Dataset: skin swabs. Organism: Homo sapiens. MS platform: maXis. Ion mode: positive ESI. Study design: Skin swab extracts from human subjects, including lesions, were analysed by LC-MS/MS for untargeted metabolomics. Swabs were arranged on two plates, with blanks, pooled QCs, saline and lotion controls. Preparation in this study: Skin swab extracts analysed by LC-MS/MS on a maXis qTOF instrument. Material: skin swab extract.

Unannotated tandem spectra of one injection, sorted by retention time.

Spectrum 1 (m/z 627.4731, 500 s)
productMz <- c(261.222, 319.261, 262.225, 490.810, 173.005, 175.129, 320.011, 257.264, 419.133, 233.173, 510.827, 291.073, 133.087, 386.839, 161.117, 128.153, 193.120, 378.320, 177.134, 531.344, 111.116, 375.000)
relInt <- c(100, 50, 40, 10, 9, 8, 8, 8, 8, 7, 7, 7, 7, 7, 7, 7, 7, 7, 6, 6, 6, 6)

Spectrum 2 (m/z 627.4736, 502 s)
productMz <- c(261.221, 319.262, 175.131, 262.225, 193.123, 233.175, 177.127, 377.304, 108.085, 117.092, 625.325, 320.268, 127.147, 115.075, 303.263, 129.121, 169.197, 249.072, 271.255, 595.393, 161.103, 494.388)
relInt <- c(100, 45, 28, 21, 14, 13, 12, 11, 8, 8, 6, 6, 5, 5, 5, 5, 5, 5, 5, 5, 4, 4)

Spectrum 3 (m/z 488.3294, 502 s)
productMz <- c(488.330, 230.128, 473.395, 85.106, 469.340, 438.771, 117.090, 228.122, 169.200, 151.100, 318.775, 423.773, 457.313, 389.263, 314.748, 408.281, 372.149, 400.723, 98.981, 445.540, 353.203)
relInt <- c(100, 19, 17, 16, 16, 14, 14, 13, 13, 12, 12, 11, 11, 11, 8, 8, 7, 4, 4, 3, 3)

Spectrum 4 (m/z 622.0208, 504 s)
productMz <- c(622.026, 619.425, 540.011, 252.927, 495.852, 619.572, 233.180, 353.955, 554.388, 358.904, 605.084, 265.930, 191.129, 228.120, 290.930, 620.394, 228.103, 274.930, 411.353, 287.949, 242.922, 613.347)
relInt <- c(100, 26, 20, 13, 13, 12, 11, 11, 11, 10, 10, 9, 9, 9, 8, 8, 8, 8, 8, 8, 7, 7)

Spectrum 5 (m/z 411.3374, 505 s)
productMz <- c(411.343, 303.319, 198.077, 239.880, 299.306, 377.143, 377.212, 240.888, 409.775, 292.846, 281.742)
relInt <- c(100, 16, 6, 5, 5, 5, 5, 5, 2, 1, 1)

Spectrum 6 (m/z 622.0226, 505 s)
productMz <- c(622.029, 620.394, 161.107, 413.965, 290.926, 558.016, 620.436, 219.980, 257.252, 292.918, 395.025, 119.106, 254.920, 339.245, 268.928, 540.008, 99.077, 233.178, 601.985, 228.110, 477.986, 444.280)
relInt <- c(100, 10, 8, 8, 8, 8, 8, 7, 7, 7, 7, 7, 7, 7, 7, 6, 6, 6, 6, 6, 6, 6)

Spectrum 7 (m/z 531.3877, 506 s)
productMz <- c(117.091, 115.111, 173.153, 233.171, 175.133, 115.134, 272.261, 190.898, 529.559, 413.268, 349.254, 117.123, 464.413, 116.122, 232.199, 416.279, 231.199, 103.075, 115.073, 300.799, 347.923, 526.173)
relInt <- c(100, 48, 46, 30, 26, 16, 16, 15, 15, 14, 14, 14, 14, 13, 13, 13, 13, 12, 12, 12, 12, 12)

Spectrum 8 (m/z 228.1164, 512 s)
productMz <- c(228.120, 209.146, 211.128, 186.109, 209.009)
relInt <- c(100, 10, 8, 8, 5)

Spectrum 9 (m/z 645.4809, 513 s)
productMz <- c(645.490, 137.000, 283.095, 334.284, 228.127, 518.683, 190.900, 643.419, 452.060, 345.341, 414.139, 643.086, 446.246, 131.065, 263.235, 554.385, 332.259, 442.154, 360.960, 192.896, 271.262, 477.054)
relInt <- c(100, 12, 8, 8, 7, 7, 7, 7, 7, 7, 6, 6, 6, 6, 6, 6, 6, 6, 5, 5, 5, 5)

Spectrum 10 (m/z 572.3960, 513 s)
productMz <- c(228.120, 115.109, 540.502, 133.091, 398.212, 157.123, 115.129, 233.179, 258.247, 569.642, 404.925, 508.661, 329.743, 429.294, 213.111, 305.980, 173.155, 555.477, 286.076, 298.345, 419.240, 569.410)
relInt <- c(100, 44, 41, 38, 38, 35, 34, 33, 31, 27, 26, 26, 25, 25, 24, 24, 23, 23, 23, 23, 22, 21)

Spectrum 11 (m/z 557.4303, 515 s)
productMz <- c(554.383, 557.438, 554.880, 553.882, 228.118, 554.655, 555.389, 175.150, 101.070, 280.882, 455.232, 175.130, 338.893, 116.115, 554.483, 555.150, 233.175, 520.837, 273.200, 386.259, 538.461, 289.937)
relInt <- c(100, 95, 47, 37, 12, 8, 6, 6, 6, 5, 5, 5, 5, 5, 4, 3, 3, 3, 3, 3, 3, 3)

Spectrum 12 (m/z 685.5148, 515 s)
productMz <- c(261.225, 319.261, 262.226, 435.343, 163.108, 228.118, 317.215, 151.081, 576.898, 377.311, 103.037, 493.383, 212.151, 626.403, 365.258, 83.063, 117.095, 349.281, 602.289, 476.690, 662.468, 360.231)
relInt <- c(100, 67, 28, 26, 24, 23, 21, 19, 18, 16, 15, 15, 15, 15, 15, 14, 13, 12, 11, 11, 11, 11)

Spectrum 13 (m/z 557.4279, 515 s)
productMz <- c(554.388, 553.881, 554.887, 160.140, 434.020, 555.379, 540.990, 233.184, 236.183, 222.880, 554.656, 175.129, 184.217, 286.043, 335.216, 173.150, 317.203, 555.335, 161.115, 317.042, 555.881, 300.355)
relInt <- c(100, 72, 58, 20, 19, 18, 18, 17, 16, 16, 15, 14, 14, 13, 13, 13, 13, 12, 12, 11, 11, 10)

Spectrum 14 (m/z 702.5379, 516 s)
productMz <- c(702.542, 699.483, 261.226, 699.964, 612.375, 700.469, 162.118, 619.379, 356.185, 648.447, 455.054, 493.385, 350.256, 387.249, 287.156, 685.512, 228.118, 207.007, 647.418, 660.978, 177.132, 440.281)
relInt <- c(100, 48, 37, 35, 29, 29, 28, 25, 25, 24, 22, 22, 21, 19, 19, 19, 18, 18, 17, 17, 17, 17)

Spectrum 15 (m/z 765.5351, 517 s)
productMz <- c(763.421, 762.581, 233.172, 271.146, 175.129, 117.090, 763.596, 173.150, 763.186, 707.984, 581.432, 763.505, 760.981, 356.067, 620.384, 763.552, 191.161, 380.255, 447.281, 349.270, 357.940, 334.996)
relInt <- c(100, 89, 88, 81, 76, 69, 69, 67, 58, 57, 55, 54, 53, 52, 52, 51, 49, 48, 47, 46, 44, 43)

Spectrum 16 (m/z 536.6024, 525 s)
productMz <- c(282.281, 283.282, 284.292, 327.324, 377.225, 335.875, 338.332, 235.024, 419.091, 129.088, 318.789, 123.059, 281.297, 533.958, 267.001, 247.815, 522.766, 267.285, 300.305, 184.053, 377.795, 286.308)
relInt <- c(100, 16, 7, 7, 7, 7, 6, 6, 6, 6, 5, 5, 5, 5, 4, 4, 4, 4, 4, 4, 4, 4)

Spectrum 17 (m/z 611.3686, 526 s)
productMz <- c(582.406, 582.905, 551.631, 177.111, 583.415, 117.095, 181.126, 171.062, 422.218, 567.382, 550.624, 448.246, 608.405, 228.116, 356.976, 272.269, 471.040, 239.891, 170.031, 335.002, 342.991, 507.998)
relInt <- c(100, 52, 24, 22, 21, 18, 18, 17, 16, 16, 15, 14, 14, 14, 14, 14, 13, 12, 12, 12, 12, 12)

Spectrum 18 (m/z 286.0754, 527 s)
productMz <- c(228.122, 139.981, 199.167, 257.238, 227.068, 243.899, 238.159, 261.895, 284.250)
relInt <- c(100, 17, 13, 12, 10, 9, 9, 8, 8)

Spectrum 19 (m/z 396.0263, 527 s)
productMz <- c(228.117, 214.984, 229.136, 394.206, 82.991, 239.132, 250.011, 229.195, 379.316, 378.333, 377.167, 394.395)
relInt <- c(100, 63, 27, 22, 15, 15, 14, 11, 11, 9, 8, 6)

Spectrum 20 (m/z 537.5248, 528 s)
productMz <- c(282.279, 537.533, 299.302, 283.284, 281.294, 284.289, 300.306, 298.344, 228.115, 254.251)
relInt <- c(100, 47, 26, 18, 16, 5, 5, 4, 3, 2)

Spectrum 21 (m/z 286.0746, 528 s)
productMz <- c(228.122, 114.130, 229.119, 227.107, 256.916, 230.873, 239.928)
relInt <- c(100, 17, 16, 14, 14, 12, 4)

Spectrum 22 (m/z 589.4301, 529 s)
productMz <- c(117.092, 173.153, 115.112, 233.173, 175.129, 115.078, 291.223, 407.303, 587.547, 349.264, 231.197, 176.137, 157.122, 174.164, 159.135, 108.091, 234.184, 483.346, 337.237, 239.977, 101.092, 504.159)
relInt <- c(100, 61, 47, 40, 24, 21, 17, 14, 13, 13, 12, 10, 10, 10, 9, 9, 9, 9, 8, 8, 8, 8)

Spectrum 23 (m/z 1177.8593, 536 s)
productMz <- c(173.152, 231.196, 611.414, 611.923, 115.114, 116.111, 1177.876, 175.130, 347.275, 406.329, 289.243, 839.592, 234.191, 285.842, 1081.920, 159.134, 848.277, 174.163, 606.369, 1135.097, 228.118, 290.235)
relInt <- c(100, 52, 48, 37, 32, 29, 28, 28, 23, 23, 21, 21, 20, 19, 19, 19, 17, 17, 17, 17, 16, 16)

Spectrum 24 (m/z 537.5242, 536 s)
productMz <- c(282.276, 283.281, 299.302, 228.118, 284.291, 281.292, 309.106, 421.238, 422.232, 363.798, 477.303, 280.257, 138.146, 245.169, 489.814, 499.271, 196.870, 285.290, 513.817, 186.123, 440.250, 272.806)
relInt <- c(100, 45, 38, 37, 25, 17, 13, 11, 10, 9, 9, 8, 8, 8, 8, 8, 8, 7, 7, 7, 7, 7)

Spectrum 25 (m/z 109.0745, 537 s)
productMz <- c(109.077, 108.079)
relInt <- c(100, 21)

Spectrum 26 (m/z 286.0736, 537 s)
productMz <- c(228.121, 261.896, 284.293, 139.114, 221.258, 137.100, 267.275, 232.855, 268.261, 101.068, 269.243, 229.127, 231.862, 244.081, 174.127)
relInt <- c(100, 17, 16, 9, 9, 8, 8, 6, 6, 6, 6, 6, 5, 5, 4)

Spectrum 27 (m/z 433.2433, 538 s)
productMz <- c(228.121, 98.986, 229.124, 256.105, 352.007, 431.332, 156.987)
relInt <- c(100, 16, 12, 9, 9, 8, 6)

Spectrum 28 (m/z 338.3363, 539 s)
productMz <- c(338.339, 321.317, 169.109, 142.121, 156.137, 99.070, 253.101, 100.075, 197.224, 272.879, 282.240, 323.236, 300.875, 303.271, 296.284, 303.301, 221.142, 285.997)
relInt <- c(100, 33, 20, 17, 17, 17, 15, 15, 14, 13, 11, 10, 9, 9, 8, 7, 4, 4)

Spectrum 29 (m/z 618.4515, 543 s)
productMz <- c(117.092, 173.153, 115.113, 175.133, 233.175, 231.194, 101.097, 291.218, 174.156, 176.135, 118.095, 115.075, 407.304, 159.139, 234.179, 350.261, 349.258, 116.118, 203.161, 99.082, 465.340, 289.247)
relInt <- c(100, 98, 81, 79, 44, 15, 15, 13, 12, 11, 11, 11, 10, 9, 8, 7, 7, 7, 6, 5, 4, 4)

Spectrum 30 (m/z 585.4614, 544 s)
productMz <- c(585.469, 201.145, 361.213, 228.120, 95.086, 218.128, 350.253, 282.283, 203.052, 355.999, 583.418, 527.417, 381.429, 345.179, 520.887, 361.132, 544.013, 536.422, 539.555, 582.892, 583.578, 336.216)
relInt <- c(100, 9, 8, 7, 7, 6, 6, 5, 5, 5, 5, 5, 4, 4, 4, 4, 4, 4, 4, 4, 4, 3)

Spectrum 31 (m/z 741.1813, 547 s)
productMz <- c(640.937, 640.445, 503.102, 299.063, 641.442, 430.086, 355.072, 281.049, 228.113, 326.965, 505.104, 417.032, 221.077, 225.044, 282.056, 356.073, 429.086, 359.034, 447.098, 117.079, 283.053, 504.109)
relInt <- c(100, 90, 77, 67, 59, 57, 49, 48, 45, 43, 40, 37, 37, 35, 35, 32, 31, 29, 29, 28, 28, 26)

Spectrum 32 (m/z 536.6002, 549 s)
productMz <- c(282.279, 281.297, 228.122, 363.784, 283.280, 286.347, 408.788, 299.336, 494.806, 477.285, 217.866, 471.804, 325.360, 299.307, 328.930, 331.066, 489.799, 490.798, 254.041, 408.745, 200.867, 271.105)
relInt <- c(100, 72, 61, 59, 56, 56, 53, 49, 49, 47, 41, 41, 40, 39, 38, 36, 36, 36, 35, 35, 31, 31)

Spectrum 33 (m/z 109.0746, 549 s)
productMz <- c(92.058)
relInt <- c(100)

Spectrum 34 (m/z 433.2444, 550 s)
productMz <- c(228.119, 112.048, 226.106, 431.263, 229.121, 321.136, 377.173, 355.044, 433.240, 431.349, 229.169, 98.985, 229.148, 173.834, 229.231, 268.968)
relInt <- c(100, 13, 13, 10, 9, 9, 9, 9, 8, 6, 5, 4, 4, 2, 2, 2)

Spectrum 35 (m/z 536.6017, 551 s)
productMz <- c(228.122, 453.775, 282.280, 217.100, 471.796, 477.407, 302.116, 318.790, 477.293, 175.109, 265.192, 195.994, 489.800, 272.816, 273.796, 333.150, 408.807, 366.167, 218.865, 140.903, 101.058, 229.798)
relInt <- c(100, 74, 58, 30, 29, 29, 27, 27, 23, 22, 22, 21, 21, 21, 20, 20, 20, 20, 19, 19, 18, 17)

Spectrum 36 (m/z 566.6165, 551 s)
productMz <- c(566.623, 564.642, 310.314, 282.277, 228.124, 300.314, 298.344, 312.341, 563.591, 283.285, 564.544, 265.122, 322.117, 359.210, 228.095, 309.321, 484.970, 534.327, 529.818, 294.309, 311.303, 230.131)
relInt <- c(100, 89, 29, 25, 15, 14, 9, 9, 8, 8, 6, 6, 5, 5, 5, 5, 5, 5, 5, 5, 5, 5)

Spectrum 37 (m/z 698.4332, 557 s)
productMz <- c(669.463, 669.968, 670.474, 670.969, 269.169, 671.248, 178.130, 475.381, 177.152, 87.046, 605.388, 503.352, 532.174, 694.641, 422.284, 233.170, 101.099, 612.863)
relInt <- c(100, 82, 23, 13, 3, 3, 3, 3, 3, 3, 3, 3, 2, 2, 2, 2, 2, 2)

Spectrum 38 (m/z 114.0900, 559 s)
productMz <- c(114.092, 114.037, 113.965, 113.107)
relInt <- c(100, 31, 26, 21)

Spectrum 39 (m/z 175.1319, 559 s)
productMz <- c(133.930, 111.119, 126.131, 135.928, 151.941)
relInt <- c(100, 17, 15, 15, 11)

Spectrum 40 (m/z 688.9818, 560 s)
productMz <- c(173.155, 687.132, 686.794, 115.110, 680.467, 687.036, 687.451, 173.119, 231.195, 233.173, 466.794, 313.095, 474.291, 686.537, 546.359, 686.432, 561.402, 367.266, 685.557, 331.213, 271.256, 429.298)
relInt <- c(100, 72, 69, 47, 32, 25, 24, 21, 21, 20, 20, 19, 18, 16, 16, 16, 15, 14, 14, 14, 14, 14)

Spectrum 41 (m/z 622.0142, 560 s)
productMz <- c(228.122, 118.092, 558.021, 601.006, 393.974, 172.983, 161.016, 390.134, 478.971, 282.279, 593.872, 561.930, 233.178, 561.508, 290.998, 351.971, 265.946, 287.948, 369.987, 586.045, 330.157, 371.049)
relInt <- c(100, 90, 89, 71, 69, 66, 60, 58, 58, 56, 56, 56, 55, 54, 53, 52, 51, 50, 49, 47, 47, 47)

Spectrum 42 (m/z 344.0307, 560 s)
productMz <- c(228.119, 267.152, 229.129, 258.981, 204.075, 163.073, 172.043, 233.054, 267.229, 271.139, 229.854, 231.896)
relInt <- c(100, 21, 17, 16, 15, 15, 14, 12, 12, 12, 7, 5)

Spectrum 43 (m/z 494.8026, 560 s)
productMz <- c(228.119, 288.078, 119.958, 318.793, 471.796, 408.775, 456.007, 148.987, 279.795, 456.362, 331.822, 146.031, 172.862, 268.044, 417.354, 369.254, 404.836, 453.784, 147.120, 274.794, 257.116, 454.790)
relInt <- c(100, 46, 38, 34, 31, 26, 25, 24, 22, 21, 20, 20, 20, 20, 19, 18, 18, 18, 18, 18, 18, 18)

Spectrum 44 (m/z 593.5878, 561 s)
productMz <- c(310.308, 593.594, 311.310, 309.334, 327.335, 328.345, 551.014, 577.406, 265.013, 228.117, 312.834, 102.126, 207.145, 89.056, 310.247, 556.153, 591.062, 550.979, 281.297, 351.027, 509.893, 312.308)
relInt <- c(100, 64, 18, 17, 11, 10, 10, 10, 9, 9, 8, 8, 8, 8, 8, 7, 7, 7, 7, 7, 7, 7)

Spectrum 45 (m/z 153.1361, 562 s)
productMz <- c(153.137, 135.039, 80.194)
relInt <- c(100, 21, 5)

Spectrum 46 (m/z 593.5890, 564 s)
productMz <- c(593.593, 310.311, 228.120, 590.748, 590.400, 591.417, 338.347, 311.319, 309.325, 312.317, 590.067, 239.096, 426.987, 403.285, 254.248, 267.922, 462.248, 576.572, 264.091, 335.329, 283.990, 400.979)
relInt <- c(100, 71, 27, 25, 25, 24, 20, 20, 18, 18, 17, 16, 15, 14, 13, 13, 12, 11, 10, 10, 10, 10)

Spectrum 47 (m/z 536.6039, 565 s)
productMz <- c(536.606, 282.279, 262.251, 512.842, 471.805, 318.798, 274.803, 453.790, 518.490, 98.987, 284.335, 408.787, 509.915, 381.801, 451.773, 168.913, 283.285, 229.003, 484.217, 319.810, 363.790, 476.313)
relInt <- c(100, 43, 14, 11, 10, 9, 9, 9, 9, 8, 8, 8, 8, 7, 7, 7, 6, 6, 6, 6, 6, 6)

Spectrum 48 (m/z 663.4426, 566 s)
productMz <- c(495.266, 663.449, 439.204, 383.141, 496.268, 607.391, 551.334, 608.400, 661.451, 327.076, 251.045, 440.207, 207.133, 553.329, 384.146, 552.333, 228.117, 465.794, 263.079, 481.243, 405.279, 363.170)
relInt <- c(100, 88, 75, 57, 50, 38, 36, 34, 28, 24, 14, 14, 13, 11, 10, 10, 10, 9, 9, 8, 8, 7)

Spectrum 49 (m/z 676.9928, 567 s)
productMz <- c(173.154, 115.112, 117.091, 175.133, 233.174, 231.195, 407.298, 349.259, 159.136, 174.155, 115.078, 101.095, 291.213, 234.178, 232.202, 116.115, 97.068, 175.162, 524.396, 116.080, 599.437, 292.221)
relInt <- c(100, 97, 94, 66, 61, 30, 28, 25, 23, 22, 20, 18, 18, 14, 12, 11, 11, 10, 10, 9, 9, 9)

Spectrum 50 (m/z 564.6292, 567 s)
productMz <- c(298.349, 296.325, 562.608, 493.937, 562.670, 495.237, 256.818, 281.260, 320.020, 383.201, 321.023, 148.041, 228.132, 489.162, 224.062, 270.152, 213.102, 492.216, 311.308, 282.294, 530.980, 356.125)
relInt <- c(100, 95, 63, 58, 55, 51, 49, 49, 48, 47, 45, 43, 42, 41, 40, 40, 39, 39, 38, 38, 38, 37)

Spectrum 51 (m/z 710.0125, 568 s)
productMz <- c(706.460, 706.509, 707.969, 707.002, 707.572, 173.152, 707.795, 551.339, 327.076, 117.092, 291.215, 115.136, 383.137, 607.408, 307.246, 238.795, 175.133, 330.734, 707.503, 312.216, 608.440, 81.030)
relInt <- c(100, 95, 94, 87, 86, 71, 70, 67, 66, 62, 59, 54, 53, 50, 49, 48, 47, 47, 47, 45, 45, 44)

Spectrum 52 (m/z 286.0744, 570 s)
productMz <- c(228.124, 229.121, 256.927, 239.882, 230.141, 175.016, 166.057, 244.889, 286.071, 261.865, 264.893, 157.992, 240.038, 284.159)
relInt <- c(100, 24, 11, 9, 9, 9, 7, 7, 7, 6, 6, 5, 3, 3)

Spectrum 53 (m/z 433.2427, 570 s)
productMz <- c(228.119, 229.121, 143.001, 387.134, 230.131, 375.873, 385.299, 431.161, 374.743, 90.124, 320.057)
relInt <- c(100, 17, 16, 15, 12, 8, 8, 6, 5, 3, 3)

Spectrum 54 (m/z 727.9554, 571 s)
productMz <- c(698.487, 698.986, 699.482, 699.991, 727.962, 685.418, 228.117, 313.195, 145.027, 203.095, 105.095, 419.260, 115.118, 485.349, 189.001, 437.937, 647.438, 701.004, 258.961, 618.444, 348.147, 712.970)
relInt <- c(100, 88, 44, 11, 8, 5, 3, 3, 3, 3, 3, 3, 3, 3, 3, 3, 3, 2, 2, 2, 2, 2)

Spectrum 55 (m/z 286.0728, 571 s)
productMz <- c(228.122, 185.053, 229.090, 261.892, 281.909, 229.137, 267.204, 243.882, 210.194, 137.064, 227.867, 245.146, 167.974, 115.925)
relInt <- c(100, 15, 13, 13, 12, 12, 12, 10, 8, 6, 5, 4, 3, 3)

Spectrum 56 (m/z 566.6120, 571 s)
productMz <- c(564.639, 228.118, 564.592, 310.304, 115.115, 298.341, 525.340, 229.125, 519.475, 281.304, 545.499, 522.969, 282.166, 197.064, 283.282, 147.103, 298.317, 80.948, 311.229, 233.931, 515.494, 240.056)
relInt <- c(100, 15, 12, 12, 10, 9, 7, 7, 6, 6, 6, 6, 6, 5, 5, 5, 5, 5, 5, 5, 4, 4)

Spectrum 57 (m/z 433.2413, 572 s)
productMz <- c(228.124, 431.421, 431.283, 228.087, 225.889, 390.924, 229.121, 280.060, 415.304, 230.760, 183.016, 145.192)
relInt <- c(100, 18, 15, 14, 11, 11, 9, 8, 5, 4, 3, 2)

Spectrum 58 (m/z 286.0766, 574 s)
productMz <- c(228.120, 243.884, 284.292, 232.859, 234.905, 229.115, 249.261, 153.127, 104.026, 245.874, 245.144, 227.074, 210.879, 80.948, 229.968, 264.981, 226.997)
relInt <- c(100, 11, 10, 9, 8, 8, 7, 7, 7, 6, 6, 5, 5, 4, 4, 4, 4)

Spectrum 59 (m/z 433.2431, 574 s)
productMz <- c(228.122, 230.125, 354.750, 363.005, 412.205, 149.029, 391.027, 230.279, 241.993, 397.904)
relInt <- c(100, 9, 9, 9, 8, 6, 4, 3, 2, 2)

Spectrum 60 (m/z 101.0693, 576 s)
productMz <- c(101.073, 100.083, 101.007, 100.512)
relInt <- c(100, 26, 23, 17)
